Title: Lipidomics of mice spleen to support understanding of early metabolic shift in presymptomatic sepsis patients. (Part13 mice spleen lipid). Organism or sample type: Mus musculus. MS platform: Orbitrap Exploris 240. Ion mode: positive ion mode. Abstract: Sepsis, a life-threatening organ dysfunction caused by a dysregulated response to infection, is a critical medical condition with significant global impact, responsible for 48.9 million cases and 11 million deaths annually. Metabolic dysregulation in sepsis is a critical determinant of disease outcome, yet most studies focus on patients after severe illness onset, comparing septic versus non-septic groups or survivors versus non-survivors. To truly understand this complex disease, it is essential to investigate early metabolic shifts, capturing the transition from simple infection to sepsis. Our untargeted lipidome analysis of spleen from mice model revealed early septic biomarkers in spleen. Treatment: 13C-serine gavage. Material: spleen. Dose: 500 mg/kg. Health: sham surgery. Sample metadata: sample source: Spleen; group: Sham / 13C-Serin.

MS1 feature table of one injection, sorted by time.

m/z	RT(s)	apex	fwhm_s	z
804.284	625	5.0e5	8	-
848.235	625	3.1e5	4	-
956.281	625	2.3e5	5	-
258.098	625	2.1e5	40	-
1104.171	626	8.1e5	10	-
389.397	626	4.4e5	43	-
928.248	626	4.3e5	7	-
227.447	626	2.4e5	2	-
804.490	626	2.1e5	18	-
876.267	627	2.5e6	8	-
877.268	627	2.3e6	8	-
857.148	627	1.7e6	10	1
954.281	627	3.4e5	8	-
468.389	627	2.6e5	3	-
855.149	627	2.5e6	8	-
840.217	627	1.6e6	10	1
726.541	627	5.2e5	6	-
509.585	627	3.5e5	5	-
850.243	627	2.8e5	7	-
878.267	628	2.2e6	8	1
719.578	628	2.0e6	12	1
1039.314	628	1.7e6	12	-
806.502	628	7.5e5	12	1
890.283	628	7.0e5	8	-
1160.233	628	6.3e5	7	-
853.510	628	5.4e5	3	-
929.248	628	3.1e5	7	-
964.253	629	1.6e6	7	-
927.250	629	5.5e5	10	-
771.563	629	2.5e6	10	1
299.062	629	1.6e6	10	1
508.582	629	7.7e5	8	-
1007.286	629	6.9e5	10	-
874.487	629	6.2e5	12	-
249.569	629	4.9e5	9	-
359.028	630	1.8e6	10	1
812.518	630	7.7e5	14	-
967.248	630	5.0e5	11	-
744.260	630	4.4e5	8	-
512.416	630	3.0e5	7	-
999.180	631	2.0e6	10	1
694.496	631	2.0e6	12	-
1025.300	631	1.7e6	12	-
1012.304	631	1.5e6	3	1
860.238	631	1.4e6	2	-
268.978	631	1.2e6	9	-
745.622	631	9.2e5	11	1
1000.463	631	7.4e5	8	-
429.089	631	6.4e5	5	-
438.379	631	3.1e5	8	-
999.153	631	2.4e6	10	1
752.565	631	1.3e6	11	-
841.644	631	9.8e5	6	1
371.101	631	8.7e5	8	-
813.521	631	7.0e5	10	-
227.450	631	5.0e5	10	-
250.076	631	4.9e5	10	-
355.070	632	2.0e6	8	1
965.252	632	1.7e6	8	1
711.521	632	1.1e6	12	-
745.556	632	1.1e6	14	-
1060.347	632	7.1e5	9	-
249.576	632	5.5e5	10	-
249.826	632	4.9e5	11	-
738.594	632	4.7e5	3	-
281.051	632	3.6e5	4	-
415.037	632	3.4e5	5	-
203.086	633	1.7e6	10	-
766.582	633	1.6e6	10	-
683.491	633	1.4e6	10	-
736.612	633	1.4e6	10	-
725.537	633	1.1e6	9	-
1023.215	633	8.8e5	8	1
848.506	633	8.2e5	7	-
285.009	633	7.4e5	8	-
225.043	633	6.8e5	11	-
1432.000	633	5.8e5	5	-
308.026	633	5.1e5	10	-
681.523	633	5.0e5	9	-
445.120	633	5.0e5	10	-
709.474	633	4.7e5	5	-
851.522	633	3.5e5	8	-
963.251	633	1.8e6	6	-
740.556	633	1.1e6	13	-
361.025	633	4.2e5	3	-
250.068	633	4.0e5	9	-
744.553	634	2.4e6	13	-
852.508	634	8.7e5	10	-
1413.006	634	6.6e5	6	1
1427.024	634	6.1e5	6	1
983.265	634	5.4e5	10	-
780.568	634	5.3e5	7	-
778.589	634	9.8e5	11	1
748.543	634	5.3e5	12	-
849.508	634	4.3e5	9	-
214.918	634	2.7e5	155	-
1384.973	635	2.5e6	6	1
721.507	635	2.4e6	9	-
753.565	635	5.0e5	7	-
746.559	635	4.5e5	8	-
794.610	635	3.8e5	5	-
228.105	635	2.6e5	36	-
1363.856	636	1.7e6	7	1
701.450	636	3.3e5	7	-
239.149	636	2.3e5	34	-
695.498	636	9.6e5	10	-
924.270	636	4.0e5	9	-
607.386	637	3.0e5	5	-
761.589	637	2.9e5	11	-
782.571	638	4.1e5	5	-
927.252	638	3.8e5	7	-
1387.981	638	3.4e5	4	-
274.274	638	3.0e5	4	-
610.626	638	2.6e5	3	-
344.228	638	2.5e5	33	-
445.120	638	2.1e5	8	-
1048.202	638	7.7e5	10	-
736.432	638	3.0e5	5	-
925.272	638	2.7e5	43	-
608.388	638	2.7e5	3	-
816.549	639	3.2e5	8	-
776.559	639	2.7e5	4	-
222.112	639	2.2e5	118	-
537.535	640	2.7e5	10	-
820.622	643	1.2e6	12	1
1012.263	643	5.9e5	7	1
1041.310	643	4.4e5	7	-
540.535	644	5.1e5	11	1
282.905	645	2.7e5	151	-
745.594	645	2.3e5	12	-
744.591	647	5.4e5	13	-
876.267	654	2.1e5	11	-
822.637	654	1.8e6	15	1
742.573	654	4.6e5	15	-
774.601	655	1.3e6	23	1
634.541	656	9.2e5	10	1
862.251	656	8.0e5	7	1
662.572	656	3.0e5	9	1
640.500	656	2.8e5	10	-
655.470	657	6.3e5	10	1
766.536	657	4.5e5	12	-
815.627	657	2.1e5	11	-
639.496	658	6.2e5	10	-
836.617	658	7.8e5	12	1
1104.173	658	2.3e5	14	1
767.538	659	2.2e5	12	-
834.600	660	2.3e5	11	1
794.607	661	9.3e5	13	1
774.541	661	6.1e5	12	1
879.246	662	3.8e5	11	1
371.240	662	3.0e5	17	1
771.571	662	2.3e5	16	-
790.508	662	2.3e5	10	1
878.245	663	4.1e5	11	-
796.524	664	2.1e5	13	-
798.541	665	4.8e5	11	1
800.617	665	2.6e5	26	1
670.188	667	2.0e6	9	1
768.589	667	8.0e5	13	1
774.253	668	4.3e5	10	1
968.206	669	7.5e5	10	1
1074.234	671	4.8e5	25	-
1086.249	672	2.5e5	21	1
1044.204	672	2.4e6	27	1
1100.266	672	8.3e5	21	1
1072.234	673	6.1e5	24	1
1075.233	673	3.2e5	25	1
825.619	676	4.4e5	12	1
838.632	677	1.2e6	21	1
824.616	678	8.6e5	13	-
778.573	680	1.1e6	45	-
779.578	682	5.9e5	35	-
855.150	685	5.8e5	11	1
862.251	686	9.8e5	10	1
817.193	686	4.3e5	10	1
712.289	688	1.4e6	10	1
772.622	692	1.3e6	20	1
1058.257	692	2.4e5	11	1
754.575	694	1.2e6	13	1
864.649	696	2.4e5	18	1
984.237	696	7.4e5	13	1
798.629	696	6.2e5	15	-
775.254	698	2.5e5	19	1
822.638	700	6.8e5	16	1
774.253	700	3.2e5	19	-
766.612	700	2.7e5	17	1
1102.265	702	5.2e5	20	1
762.601	702	3.1e5	13	1
801.620	702	2.7e5	15	1
724.529	702	2.1e5	15	-
737.546	704	2.5e6	14	1
663.454	704	2.1e6	12	1
1100.266	704	5.6e5	21	1
702.544	705	1.7e6	14	1
722.529	705	7.0e5	12	1
1104.265	705	2.3e5	20	-
800.616	706	5.2e5	15	-
709.515	706	5.3e5	13	1
1072.234	706	3.7e5	20	-
1074.233	706	3.6e5	20	1
794.569	707	1.0e6	11	1
780.590	707	6.0e5	15	-
1044.204	708	1.7e6	18	1
771.573	708	7.9e5	13	1
1073.235	708	3.6e5	19	-
770.570	710	1.6e6	12	-
781.593	710	3.1e5	15	1
1135.256	715	2.2e5	12	1
796.524	716	2.6e5	12	1
775.544	716	4.3e5	13	1
1134.254	717	2.2e5	12	-
812.617	718	2.3e5	12	-
774.541	719	9.3e5	13	-
790.508	719	2.8e5	12	-
858.493	719	2.1e5	13	1
788.269	722	4.7e5	11	1
785.653	724	8.7e5	14	1
773.625	724	6.3e5	16	-
864.648	724	2.8e5	15	1
728.560	725	3.1e5	24	-
772.621	726	1.3e6	16	-
1012.268	726	1.2e6	11	1
1040.299	726	5.0e5	14	1
782.570	726	3.9e5	13	1
778.575	726	1.9e6	13	1
1029.283	726	2.6e5	11	1
1026.282	727	4.8e5	11	1
1005.166	727	3.7e5	11	1
848.654	727	2.7e5	14	1
704.559	728	3.5e5	16	-
1043.299	728	2.9e5	13	-
1028.282	729	4.6e5	12	-
911.238	730	5.4e5	11	1
908.239	730	1.4e6	11	1
784.582	730	4.9e5	14	1
1073.235	732	3.5e5	11	-
1072.234	734	3.9e5	13	-
1074.233	734	3.4e5	12	1
1044.204	734	1.9e6	13	1
1100.267	734	7.3e5	13	1
612.219	736	4.0e5	11	-
740.265	738	6.5e5	11	1
1135.254	738	5.0e5	13	-
610.221	738	9.8e5	12	1
1190.316	739	2.5e5	11	1
1136.253	739	4.7e5	12	1
1134.254	739	4.4e5	11	-
834.259	745	3.3e5	17	1
589.480	749	2.7e5	9	-
939.285	751	3.4e5	9	1
668.263	751	9.1e5	11	1
756.582	751	3.3e5	10	-
728.559	752	9.0e5	12	1
833.651	752	5.4e5	12	-
938.283	752	3.5e5	10	-
355.070	753	3.2e5	12	-
815.213	753	3.2e5	10	-
934.334	754	7.6e5	11	1
919.309	754	3.7e5	10	-
639.496	754	3.3e5	10	1
1072.234	754	2.9e5	12	1
921.331	755	2.2e6	10	1
920.330	755	2.2e6	10	-
754.575	755	1.9e6	13	1
202.078	755	1.2e6	15	1
1101.266	755	7.0e5	10	1
1100.266	755	5.4e5	11	-
933.324	755	5.3e5	12	-
810.599	755	4.7e5	29	-
1047.203	755	4.6e5	10	1
634.541	755	4.4e5	10	1
655.470	755	3.0e5	9	1
299.062	755	2.9e5	12	-
834.655	755	2.8e5	12	-
817.213	755	2.2e5	7	1
915.229	755	2.2e5	11	1
776.559	755	2.1e5	12	-
948.361	755	1.7e6	10	1
1044.204	755	8.1e5	12	-
937.343	755	2.6e5	9	1
816.215	755	2.6e5	10	-
203.086	755	2.1e5	14	-
913.232	757	4.6e5	14	1
1074.234	757	2.5e5	13	-
785.654	758	9.0e5	14	1
780.591	759	5.6e5	13	-
964.301	761	7.5e5	12	1
781.594	762	2.7e5	16	-
1029.284	766	4.3e5	12	1
1027.284	768	8.2e5	12	-
821.278	768	2.4e5	12	1
990.188	768	2.1e5	10	-
818.279	768	8.6e5	11	1
1016.266	769	5.9e5	13	-
615.496	769	3.4e5	11	-
990.237	769	3.2e5	16	1
741.195	770	8.0e5	10	1
718.295	770	4.2e5	13	-
610.541	770	4.2e5	13	1
818.565	770	3.8e5	13	1
660.552	774	2.4e5	16	-
566.551	778	1.0e6	11	1
548.540	778	5.3e5	13	1
639.640	778	3.5e5	11	1
588.533	779	4.6e5	12	1
864.648	781	1.0e6	16	1
838.633	781	7.7e5	14	1
1012.268	783	2.2e6	8	1
968.210	783	5.1e5	7	-
1026.283	784	1.2e6	7	1
1005.166	784	7.8e5	7	1
990.188	784	6.4e5	6	-
991.186	784	6.5e5	7	1
989.187	784	5.3e5	6	-
967.211	784	4.7e5	7	-
877.160	784	2.1e5	6	1
814.633	785	2.6e6	16	1
1087.250	785	2.8e5	7	-
1049.208	785	2.7e5	7	-
785.654	785	2.2e5	9	-
1105.264	785	2.1e5	7	-
1072.234	786	5.1e5	7	1
730.575	786	4.6e5	8	1
799.588	786	2.4e5	4	-
908.238	786	1.3e6	5	1
1118.223	787	2.5e5	4	-
510.524	787	2.2e5	7	-
313.274	787	2.2e5	3	-
805.593	787	2.2e5	4	-
1177.296	787	2.1e5	4	1
528.411	787	2.1e5	14	-
652.588	788	6.9e5	4	1
1311.250	788	3.6e5	3	-
1255.190	788	3.5e5	5	1
575.503	788	2.5e5	3	-
1162.289	788	2.5e5	5	1
631.470	788	2.1e6	5	1
638.572	788	8.4e5	4	1
834.257	788	6.1e5	4	1
802.285	788	5.7e5	3	1
774.567	788	3.9e5	3	-
781.577	788	3.6e5	4	2
1194.313	788	3.4e5	5	-
468.390	788	2.9e5	12	-
781.823	788	2.7e5	3	-
440.358	788	2.1e5	16	-
704.515	788	2.1e5	5	-
809.594	788	2.1e5	3	-
760.225	789	1.5e6	7	1
651.145	789	9.3e5	3	-
652.147	789	7.0e5	3	-
795.183	789	5.9e5	4	-
653.144	789	5.4e5	3	-
1198.216	789	3.8e5	3	-
304.300	789	3.5e5	14	-
757.555	789	3.2e5	5	-
556.442	789	2.7e5	9	-
724.536	789	2.5e5	5	-
1250.283	789	6.8e5	3	-
1253.282	789	6.5e5	3	-
834.614	790	9.2e5	16	-
824.652	791	2.5e6	6	1
869.639	791	1.2e6	4	-
745.549	791	1.2e6	9	-
890.660	791	1.1e6	6	-
770.817	791	8.5e5	8	-
355.070	791	2.6e6	4	1
1037.270	791	2.4e6	3	-
1075.184	791	2.4e6	3	-
268.978	791	2.2e6	4	-
840.649	791	2.1e6	6	1
285.009	791	1.9e6	3	-
778.576	791	1.6e6	7	-
1192.317	791	1.5e6	9	-
268.081	791	1.2e6	4	-
816.348	791	1.1e6	5	-
751.556	791	1.1e6	13	-
268.581	791	1.0e6	4	-
770.564	791	1.0e6	8	-
785.203	791	9.9e5	5	-
1088.323	791	9.7e5	3	-
227.450	791	9.6e5	5	-
720.532	791	9.1e5	6	-
855.626	791	8.5e5	5	-
225.043	791	7.5e5	4	-
268.073	791	7.1e5	3	-
540.447	791	6.8e5	6	-
791.581	791	6.2e5	7	-
682.179	791	5.5e5	5	-
1038.268	792	2.7e6	5	-
830.609	792	1.3e6	5	-
1086.323	792	1.3e6	4	-
753.555	792	1.2e6	6	-
756.636	792	1.1e6	5	-
743.547	792	1.1e6	6	-
429.089	792	1.1e6	4	-
268.331	792	1.0e6	3	-
794.583	792	9.4e5	6	-
1028.284	793	2.6e6	4	1
832.609	793	2.0e6	5	-
